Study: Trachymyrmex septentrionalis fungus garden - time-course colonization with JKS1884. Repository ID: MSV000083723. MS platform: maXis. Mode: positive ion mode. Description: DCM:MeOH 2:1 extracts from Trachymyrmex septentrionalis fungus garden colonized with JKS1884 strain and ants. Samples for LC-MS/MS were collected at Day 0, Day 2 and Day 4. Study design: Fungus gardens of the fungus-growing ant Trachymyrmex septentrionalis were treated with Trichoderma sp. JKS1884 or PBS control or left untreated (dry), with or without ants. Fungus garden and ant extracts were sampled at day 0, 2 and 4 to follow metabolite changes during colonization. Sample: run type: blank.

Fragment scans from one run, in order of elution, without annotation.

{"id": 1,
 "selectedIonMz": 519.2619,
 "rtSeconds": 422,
 "masses": [135.058, 145.069, 161.015, 164.933, 218.056, 269.158, 278.024, 299.163, 305.247, 308.103, 339.228, 363.146, 363.176, 499.719, 519.261],
 "heights": [4, 5, 5, 4, 6, 5, 5, 5, 8, 8, 5, 4, 5, 5, 100]}

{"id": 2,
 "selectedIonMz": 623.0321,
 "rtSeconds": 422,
 "masses": [125.996, 287.944, 289.944, 290.927, 292.920, 329.958, 331.953, 333.946, 349.962, 351.958, 373.963, 393.970, 395.966, 413.974, 415.971, 455.988, 457.980, 475.993, 477.987, 478.985, 540.005, 541.010, 558.016, 623.031],
 "heights": [4, 4, 6, 4, 4, 4, 10, 4, 4, 10, 3, 22, 4, 15, 15, 18, 7, 23, 36, 4, 100, 10, 33, 100]}

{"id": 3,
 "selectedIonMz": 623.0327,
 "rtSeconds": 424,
 "masses": [125.996, 204.973, 269.935, 287.946, 289.942, 290.928, 291.939, 329.959, 331.953, 333.951, 351.958, 353.955, 373.963, 393.971, 395.965, 411.979, 413.977, 415.971, 455.986, 457.983, 475.993, 477.988, 478.990, 540.005, 541.008, 558.015, 559.020, 623.031],
 "heights": [4, 4, 6, 5, 9, 6, 5, 6, 11, 3, 10, 6, 5, 22, 5, 4, 16, 15, 20, 9, 22, 37, 6, 100, 13, 32, 4, 93]}

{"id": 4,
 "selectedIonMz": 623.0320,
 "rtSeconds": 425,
 "masses": [269.939, 287.946, 289.944, 290.928, 291.940, 331.953, 333.949, 349.962, 351.960, 352.947, 353.955, 373.965, 391.975, 393.968, 395.968, 413.979, 415.970, 455.986, 457.982, 475.993, 477.989, 478.985, 540.006, 541.009, 558.016, 559.020, 623.032],
 "heights": [4, 5, 7, 5, 5, 12, 6, 5, 8, 3, 6, 5, 4, 23, 4, 15, 15, 16, 8, 24, 38, 5, 100, 11, 34, 5, 97]}

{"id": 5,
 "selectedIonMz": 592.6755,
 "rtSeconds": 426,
 "masses": [127.075, 206.157, 219.104, 239.231, 241.140, 274.968, 309.021, 356.792, 389.207, 590.382, 590.664, 592.674],
 "heights": [2, 2, 2, 3, 3, 2, 2, 2, 2, 2, 5, 100]}

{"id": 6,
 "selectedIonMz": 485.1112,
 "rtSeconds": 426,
 "masses": [96.052, 161.057, 193.093, 225.057, 227.042, 228.046, 261.132, 261.898, 283.049, 283.260, 299.068, 300.054, 300.086, 301.055, 302.062, 357.010, 426.255, 485.109],
 "heights": [3, 3, 3, 10, 7, 3, 2, 3, 2, 2, 6, 5, 2, 12, 3, 2, 2, 100]}

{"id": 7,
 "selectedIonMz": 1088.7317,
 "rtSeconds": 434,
 "masses": [209.007, 245.218, 256.128, 282.276, 296.294, 300.301, 301.293, 303.126, 306.867, 357.217, 369.353, 442.269, 576.502, 597.480, 598.495, 601.557, 609.282, 666.579, 666.641, 667.493, 667.637, 668.647, 669.633, 669.672, 747.480, 806.569, 807.550, 808.570],
 "heights": [4, 4, 5, 4, 3, 5, 4, 4, 4, 3, 4, 4, 3, 4, 4, 3, 3, 4, 100, 5, 44, 12, 5, 3, 5, 5, 4, 6]}

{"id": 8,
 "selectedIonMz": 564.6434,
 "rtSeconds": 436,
 "masses": [125.129, 158.966, 180.982, 191.177, 229.154, 234.904, 252.272, 256.105, 256.298, 282.272, 298.961, 300.283, 340.381, 428.068, 491.237, 564.642],
 "heights": [2, 2, 2, 2, 2, 1, 2, 1, 3, 3, 2, 2, 1, 2, 2, 100]}

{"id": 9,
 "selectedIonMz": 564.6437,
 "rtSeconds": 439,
 "masses": [193.146, 238.072, 282.266, 282.316, 284.328, 312.379, 564.642],
 "heights": [2, 2, 2, 2, 2, 1, 100]}

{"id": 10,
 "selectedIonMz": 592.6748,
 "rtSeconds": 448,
 "masses": [123.120, 156.143, 181.098, 235.068, 284.257, 284.328, 310.323, 340.395, 341.398, 434.308, 547.429, 589.651, 590.659, 592.673],
 "heights": [1, 1, 1, 1, 1, 3, 1, 1, 1, 1, 1, 1, 3, 100]}

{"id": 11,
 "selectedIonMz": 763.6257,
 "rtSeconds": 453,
 "masses": [184.075, 185.079, 186.080, 236.149, 239.239, 265.251, 313.273, 352.286, 498.378, 500.392, 577.519, 578.522, 579.524, 763.624],
 "heights": [100, 18, 7, 3, 5, 4, 4, 4, 4, 5, 47, 20, 4, 6]}

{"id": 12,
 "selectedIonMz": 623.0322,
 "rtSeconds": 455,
 "masses": [248.980, 269.935, 287.949, 289.940, 291.941, 311.949, 331.954, 351.960, 353.959, 373.961, 393.970, 395.966, 413.976, 415.973, 455.987, 457.986, 475.992, 477.988, 478.993, 540.006, 541.011, 558.017, 559.019, 620.711, 623.032],
 "heights": [4, 4, 6, 6, 4, 4, 9, 9, 4, 4, 20, 4, 15, 15, 16, 7, 23, 36, 4, 100, 12, 39, 5, 4, 95]}
